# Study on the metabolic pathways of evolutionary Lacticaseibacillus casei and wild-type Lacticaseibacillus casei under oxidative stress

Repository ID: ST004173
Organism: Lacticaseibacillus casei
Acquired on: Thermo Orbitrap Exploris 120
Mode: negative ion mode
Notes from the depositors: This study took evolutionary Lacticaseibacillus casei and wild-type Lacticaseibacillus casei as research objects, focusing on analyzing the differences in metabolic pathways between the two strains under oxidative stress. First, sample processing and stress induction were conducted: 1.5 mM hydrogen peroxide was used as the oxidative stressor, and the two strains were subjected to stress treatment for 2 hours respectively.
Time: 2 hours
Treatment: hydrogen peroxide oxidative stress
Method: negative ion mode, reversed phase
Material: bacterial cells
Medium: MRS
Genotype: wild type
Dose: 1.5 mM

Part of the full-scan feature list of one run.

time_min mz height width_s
0.02 96.960 8.2e5 2
0.05 91.004 1.1e6 5
0.05 96.960 7.9e5 1
0.09 112.999 4.9e5 3
0.09 96.960 8.0e5 3
0.10 91.004 1.1e6 3
0.10 99.009 4.2e5 3
0.11 72.993 7.0e5 2
0.11 129.019 5.8e5 2
0.13 72.993 7.3e5 1
0.13 88.004 6.7e5 30
0.14 102.949 9.1e5 1
0.15 72.993 6.8e5 2
0.17 129.019 6.2e5 3
0.17 91.004 1.2e6 4
0.17 100.004 4.9e5 2
0.17 96.960 7.7e5 6
0.18 115.040 5.2e5 5
0.18 112.999 4.7e5 3
0.18 99.009 4.1e5 6
0.19 75.009 3.0e6 1
0.19 122.025 4.3e5 26
0.21 102.949 1.0e6 4
0.21 112.999 4.8e5 2
0.22 96.960 7.8e5 5
0.22 115.040 5.1e5 1
0.22 91.004 1.3e6 5
0.23 129.019 6.0e5 4
0.24 72.993 8.6e5 12
0.24 100.004 4.7e5 3
0.24 112.999 4.9e5 2
0.25 96.970 7.0e5 11
0.25 117.019 8.1e5 25
0.25 121.030 5.4e5 22
0.26 75.009 3.1e6 2
0.26 102.949 9.5e5 5
0.26 99.009 4.3e5 11
0.27 115.040 5.5e5 5
0.30 146.939 3.2e6 4
0.32 102.949 9.6e5 1
0.33 91.004 1.2e6 6
0.33 75.009 3.2e6 7
0.33 129.056 1.1e6 18
0.33 115.040 5.2e5 1
0.33 119.035 4.1e5 18
0.34 146.939 3.0e6 7
0.34 112.999 4.9e5 19
0.34 102.949 8.9e5 6
0.34 100.004 4.4e5 7
0.35 96.960 6.3e5 3
0.37 115.040 4.0e5 2
0.43 91.004 1.2e6 2
0.43 115.040 4.7e5 3
0.45 91.004 1.2e6 1
0.46 146.939 2.9e6 3
0.46 102.949 8.5e5 3
0.46 96.960 6.0e5 5
0.47 160.842 1.5e6 4
0.47 187.861 4.2e5 3
0.47 75.009 3.1e6 3
0.47 162.839 1.4e6 4
0.47 72.993 6.7e5 4
0.49 75.009 3.0e6 1
0.49 215.869 4.1e5 3
0.49 294.880 7.5e5 2
0.50 148.950 2.1e6 3
0.50 203.005 8.9e5 3
0.50 164.927 8.5e5 4
0.50 306.907 6.0e5 3
0.50 170.833 3.9e5 2
0.50 320.886 1.1e6 2
0.50 275.906 7.5e5 3
0.51 500.920 2.0e6 2
0.51 278.908 1.8e6 3
0.51 501.921 1.2e6 2
0.51 392.888 1.1e6 3
0.51 218.982 6.5e5 4
0.51 376.910 6.4e5 2
0.51 408.864 5.3e5 3
0.51 630.877 4.9e5 2
0.51 506.869 4.2e5 2
0.51 631.879 4.1e5 2
0.52 75.009 2.7e6 1
0.52 417.892 2.7e6 2
0.52 146.961 2.7e6 3
0.52 130.984 2.6e6 3
0.52 548.852 2.3e6 2
0.52 434.870 1.9e6 3
0.52 502.918 1.2e6 2
0.52 618.860 9.9e5 2
0.52 472.925 8.6e5 2
0.52 531.873 6.9e5 2
0.52 646.855 6.1e5 2
0.52 406.909 5.8e5 2
0.52 504.880 5.2e5 2
0.52 634.836 4.9e5 2
0.52 488.902 4.8e5 2
0.52 647.856 4.8e5 2
0.52 776.814 4.7e5 2
0.52 760.836 4.1e5 2
0.52 270.980 3.9e5 3
0.52 423.841 3.9e5 2
0.52 433.870 2.8e6 2
0.52 547.851 1.5e6 2
0.52 114.989 1.3e6 3
0.52 276.953 9.2e5 3
0.52 563.828 8.2e5 2
0.52 449.847 8.0e5 2
0.52 292.929 7.8e5 3
0.52 602.883 7.1e5 2
0.52 435.868 6.6e5 2
0.52 564.828 5.4e5 2
0.52 662.833 5.3e5 2
0.52 520.893 5.3e5 2
0.52 316.899 3.9e5 2
0.53 293.883 1.8e6 2
0.53 305.909 1.5e6 3
0.53 244.964 1.1e6 3
0.53 312.903 7.5e5 2
0.53 309.861 4.3e5 2
0.53 145.942 2.6e6 3
0.53 518.994 1.5e6 1
0.53 487.040 1.2e6 1
0.53 616.998 1.1e6 1
0.53 632.975 9.5e5 1
0.53 178.949 8.2e5 3
0.53 316.100 7.0e5 2
0.53 488.041 6.6e5 1
0.53 334.865 6.4e5 2
0.53 101.952 5.4e5 3
0.53 332.078 4.3e5 1
0.53 275.056 3.1e6 1
0.53 389.037 3.1e6 1
0.53 503.017 2.5e6 1
0.53 290.032 1.9e6 1
0.53 375.126 1.4e6 1
0.53 405.014 1.2e6 1
0.53 404.012 1.1e6 1
0.53 245.063 9.0e5 1
0.53 275.073 6.2e5 1
0.53 179.903 5.7e5 2
0.53 347.157 5.7e5 2
0.53 291.051 5.6e5 1
0.53 517.993 5.1e5 1
0.53 489.106 4.3e5 1
0.53 419.991 4.2e5 1
0.54 287.085 2.1e6 1
0.54 202.120 2.0e6 3
0.54 356.924 1.9e6 1
0.54 303.062 1.7e6 1
0.54 206.973 1.5e6 1
0.54 178.978 1.4e6 1
0.54 216.135 1.4e6 2
0.54 340.946 1.4e6 1
0.54 230.126 1.2e6 2
0.54 457.024 1.1e6 1
0.54 246.146 1.0e6 2
0.54 323.146 9.0e5 2
0.54 232.130 7.9e5 2
0.54 274.141 7.9e5 2
0.54 222.037 7.4e5 1
0.54 359.179 6.9e5 1
0.54 470.904 6.8e5 1
0.54 333.142 6.3e5 2
0.54 299.023 5.8e5 1
0.54 260.125 5.4e5 2
0.54 571.001 5.2e5 2
0.54 378.188 4.9e5 2
0.54 331.163 4.2e5 2
0.54 469.204 4.1e5 2
0.54 327.066 3.1e6 1
0.54 355.072 1.9e6 1
0.54 211.084 1.8e6 2
0.54 395.054 1.8e6 1
0.54 225.099 1.3e6 3
0.54 293.136 1.3e6 2
0.54 161.093 1.1e6 2
0.54 239.115 7.6e5 4
0.54 309.167 4.8e5 1
0.54 217.119 4.8e5 3
0.55 310.931 2.3e6 1
0.55 463.042 1.8e6 1
0.55 479.018 1.3e6 1
0.55 411.030 1.2e6 1
0.55 102.957 1.1e6 3
0.55 423.060 1.1e6 1
0.55 257.919 1.0e6 2
0.55 264.147 9.7e5 2
0.55 371.049 9.6e5 1
0.55 547.005 9.1e5 1
0.55 393.894 9.0e5 1
0.55 325.906 8.4e5 1
0.55 270.107 8.3e5 1
0.55 491.048 7.8e5 1
0.55 507.023 7.3e5 1
0.55 531.029 7.2e5 1
0.55 273.111 7.1e5 2
0.55 439.036 7.0e5 1
0.55 284.123 6.1e5 2
0.55 231.063 4.3e5 1
0.55 314.134 3.9e5 2
0.55 378.917 2.8e6 2
0.55 443.126 1.9e6 2
0.55 229.081 1.8e6 2
0.55 281.073 1.6e6 3
0.55 446.904 1.5e6 1
0.55 430.929 1.2e6 1
0.55 514.891 1.2e6 1
0.55 394.891 1.1e6 1
0.55 369.198 9.0e5 3
0.55 582.879 8.5e5 1
0.55 297.068 8.1e5 2
0.55 437.185 7.8e5 3
0.55 498.916 7.1e5 1
0.55 598.853 6.5e5 1
0.55 365.055 6.5e5 1
0.55 361.123 6.4e5 2
0.55 575.011 6.0e5 1
0.55 350.156 5.2e5 2
0.55 347.216 5.2e5 4
0.55 306.919 5.0e5 2
0.55 666.840 4.8e5 1
0.55 682.977 4.6e5 1
0.55 545.154 4.5e5 1
0.55 681.129 4.5e5 1
0.55 279.071 4.4e5 3
0.55 630.967 4.4e5 1
0.55 112.979 4.1e5 3
0.55 418.143 4.0e5 2
0.55 326.904 4.0e5 1
0.56 513.042 3.2e6 3
0.56 349.060 2.3e6 2
0.56 417.048 2.0e6 2
0.56 621.010 1.4e6 2
0.56 511.114 1.1e6 2
0.56 459.100 8.8e5 2
0.56 426.012 8.6e5 3
0.56 462.879 7.7e5 1
0.56 530.866 6.9e5 1
0.56 312.019 6.7e5 2
0.56 579.101 6.6e5 2
0.56 391.113 6.3e5 3
0.56 145.098 6.0e5 4
0.56 650.866 5.7e5 1
0.56 595.074 5.7e5 2
0.56 505.173 5.3e5 3
0.56 238.932 5.3e5 3
0.56 613.141 5.1e5 1
0.56 561.987 4.6e5 2
0.56 765.090 4.6e5 2
0.56 573.160 4.5e5 2
0.56 833.078 4.4e5 1
0.56 568.997 2.1e6 2
0.56 501.010 1.9e6 2
0.56 433.022 1.5e6 2
0.56 840.946 6.6e5 2
0.56 577.961 5.6e5 2
0.56 629.115 5.4e5 2
0.56 244.032 5.1e5 2
0.56 663.061 4.8e5 2
0.56 561.127 4.1e5 1
0.57 720.945 1.6e6 2
0.57 704.972 1.5e6 2
0.57 788.932 1.2e6 2
0.57 856.919 1.0e6 2
0.57 872.893 7.7e5 2
0.57 697.103 5.1e5 2
0.57 645.948 4.9e5 2
0.57 878.912 4.6e5 1
0.57 156.975 4.4e5 1
0.57 647.087 3.9e5 1
0.57 636.984 2.3e6 2
0.57 581.029 2.1e6 3
0.57 652.957 1.7e6 2
0.57 584.970 1.6e6 2
0.57 656.885 1.5e6 2
0.57 649.017 1.4e6 3
0.57 800.966 1.3e6 2
0.57 358.024 1.3e6 3
0.57 365.034 1.2e6 2
0.57 736.918 1.2e6 2
0.57 772.958 1.2e6 2
0.57 516.983 1.2e6 2
0.57 804.905 1.0e6 2
0.57 668.930 8.4e5 2
0.57 448.996 7.2e5 1
0.57 527.087 7.2e5 2
0.57 717.004 6.9e5 2
0.57 940.880 6.7e5 2
0.57 924.908 6.6e5 2
0.57 874.776 5.6e5 1
0.57 327.051 4.6e5 3
0.57 784.991 4.1e5 2
0.57 307.103 4.1e5 3
0.57 381.008 3.9e5 1
0.58 664.991 3.3e6 2
0.58 680.964 3.2e6 2
0.58 788.768 3.2e6 2
0.58 840.782 3.1e6 2
0.58 824.808 2.6e6 2
0.58 748.952 2.6e6 2
0.58 740.847 2.4e6 2
0.58 732.978 2.0e6 2
0.58 908.769 1.6e6 2
0.58 696.938 1.6e6 2
0.58 730.814 1.6e6 1
0.58 816.940 1.6e6 2
0.58 290.037 1.4e6 3
0.58 736.755 1.2e6 2
0.58 892.795 1.2e6 2
0.58 808.834 1.1e6 2
0.58 764.808 1.1e6 1
0.58 798.802 1.0e6 1
0.58 976.757 1.0e6 1
0.58 900.903 1.0e6 2
0.58 654.792 9.2e5 2
0.58 722.825 9.2e5 1
0.58 746.788 8.9e5 1
0.58 820.876 8.7e5 1
0.58 752.889 8.4e5 1
0.58 794.866 8.0e5 1
0.58 760.875 7.9e5 1
0.58 696.820 7.7e5 2
0.58 441.986 7.5e5 3
0.58 848.769 7.4e5 1
0.58 509.973 7.3e5 2
0.58 494.000 7.1e5 2
0.58 888.865 7.0e5 2
0.58 724.873 6.9e5 2
0.58 738.801 6.9e5 1
0.58 828.861 6.7e5 1
0.58 446.058 6.6e5 3
0.58 814.775 6.2e5 1
0.58 968.889 6.2e5 1
0.58 866.790 5.8e5 1
0.58 832.795 5.8e5 1
0.58 661.922 5.7e5 2
0.58 395.980 5.7e5 3
0.58 748.833 5.6e5 1
0.58 766.926 5.4e5 1
0.58 238.024 5.3e5 3
0.58 680.845 4.9e5 1
0.58 878.827 4.9e5 1
0.58 521.147 4.8e5 3
0.58 876.823 4.7e5 2
0.58 729.909 4.6e5 2
0.58 298.114 4.5e5 3
0.58 810.839 4.4e5 1
0.58 306.011 4.4e5 2
0.58 327.993 4.4e5 2
0.58 525.947 4.3e5 2
0.58 593.934 4.0e5 2
0.58 477.002 3.2e6 2
0.58 652.793 3.2e6 2
0.58 584.806 3.0e6 2
0.58 516.819 2.5e6 2
0.58 856.756 2.4e6 1
0.58 364.870 2.3e6 2
0.58 764.926 2.1e6 2
0.58 628.951 1.8e6 2
0.58 924.743 1.6e6 1
0.58 560.964 1.3e6 2
0.58 832.913 1.3e6 2
0.58 804.743 1.3e6 1
0.58 872.730 1.2e6 2
0.58 806.787 1.2e6 1
0.58 940.717 1.0e6 1
0.58 434.855 9.8e5 2
0.58 790.768 9.7e5 2
0.58 848.890 9.6e5 1
0.58 373.999 9.3e5 3
0.58 780.901 9.1e5 2
0.58 884.926 8.3e5 2
0.58 492.976 8.3e5 2
0.58 916.877 8.2e5 1
0.58 282.906 8.2e5 2
0.58 992.729 7.4e5 1
0.58 960.781 7.3e5 1
0.58 790.814 7.1e5 2
0.58 366.868 6.9e5 2
0.58 296.882 6.8e5 1
0.58 157.012 6.7e5 3
0.58 657.122 6.2e5 2
0.58 471.133 6.2e5 2
0.58 952.915 6.0e5 2
0.58 518.817 5.9e5 1
0.58 802.854 5.8e5 1
0.58 786.878 5.3e5 1
0.58 589.134 5.0e5 3
0.58 644.925 4.9e5 1
0.58 600.782 4.9e5 2
0.58 816.824 4.0e5 1
0.59 409.014 2.2e6 2
0.59 341.027 8.8e5 2
0.59 586.804 8.3e5 1
0.59 448.831 7.9e5 2
0.59 698.938 4.3e5 1
0.59 390.901 3.1e6 1
0.59 558.824 2.9e6 1
0.59 131.083 2.6e6 4
